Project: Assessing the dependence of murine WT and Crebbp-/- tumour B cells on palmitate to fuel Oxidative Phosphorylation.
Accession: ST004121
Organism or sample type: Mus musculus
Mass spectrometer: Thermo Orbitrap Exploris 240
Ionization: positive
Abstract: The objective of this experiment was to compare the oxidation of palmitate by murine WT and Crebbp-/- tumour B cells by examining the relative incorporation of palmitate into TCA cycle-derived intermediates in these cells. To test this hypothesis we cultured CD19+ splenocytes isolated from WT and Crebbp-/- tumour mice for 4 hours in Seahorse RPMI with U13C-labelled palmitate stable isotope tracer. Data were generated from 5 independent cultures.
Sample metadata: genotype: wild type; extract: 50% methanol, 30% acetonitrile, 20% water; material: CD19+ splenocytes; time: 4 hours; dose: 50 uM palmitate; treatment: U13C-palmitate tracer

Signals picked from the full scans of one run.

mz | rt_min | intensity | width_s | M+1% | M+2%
346.038 | 8.04 | 5.4e4 | 7 | - | -
342.202 | 8.04 | 4.8e4 | 11 | - | -
316.285 | 8.04 | 4.5e4 | 31 | - | -
659.140 | 8.04 | 4.4e4 | 10 | - | -
187.097 | 8.04 | 4.2e4 | 8 | - | -
152.074 | 8.06 | 8.4e5 | 5 | - | -
541.161 | 8.06 | 5.6e5 | 12 | 22 | 9
107.081 | 8.06 | 4.8e5 | 8 | - | -
313.108 | 8.06 | 3.7e5 | 11 | - | -
352.055 | 8.06 | 2.7e5 | 12 | - | -
615.175 | 8.06 | 1.9e5 | 7 | 35 | -
258.153 | 8.06 | 5.8e4 | 76 | - | -
89.071 | 8.06 | 5.7e4 | 8 | - | -
190.957 | 8.06 | 5.6e4 | 11 | - | -
179.064 | 8.06 | 5.1e4 | 15 | - | -
174.112 | 8.06 | 4.9e4 | 123 | - | -
653.122 | 8.06 | 4.9e4 | 4 | - | -
557.126 | 8.06 | 4.8e4 | 10 | - | -
77.023 | 8.06 | 4.8e4 | 9 | - | -
333.083 | 8.06 | 4.5e4 | 14 | - | -
225.148 | 8.06 | 4.1e4 | 11 | - | -
132.057 | 8.07 | 3.5e5 | 5 | - | -
311.101 | 8.07 | 2.3e5 | 11 | - | -
346.047 | 8.07 | 2.0e5 | 10 | - | -
486.281 | 8.07 | 1.7e5 | 13 | - | -
312.105 | 8.07 | 1.7e5 | 9 | - | -
108.084 | 8.07 | 1.6e5 | 8 | - | -
637.157 | 8.07 | 1.5e5 | 8 | - | -
309.089 | 8.07 | 1.1e5 | 12 | - | -
123.055 | 8.07 | 1.0e5 | 26 | - | -
212.137 | 8.07 | 9.6e4 | 18 | - | -
179.048 | 8.07 | 7.3e4 | 13 | - | -
386.069 | 8.07 | 6.0e4 | 14 | - | -
524.196 | 8.07 | 5.7e4 | 8 | - | -
752.249 | 8.07 | 5.5e4 | 6 | - | -
318.169 | 8.07 | 5.2e4 | 10 | - | -
122.081 | 8.07 | 4.6e4 | 11 | - | -
306.076 | 8.09 | 1.8e5 | 16 | - | -
335.090 | 8.09 | 7.6e4 | 19 | - | -
290.087 | 8.09 | 4.8e4 | 6 | - | -
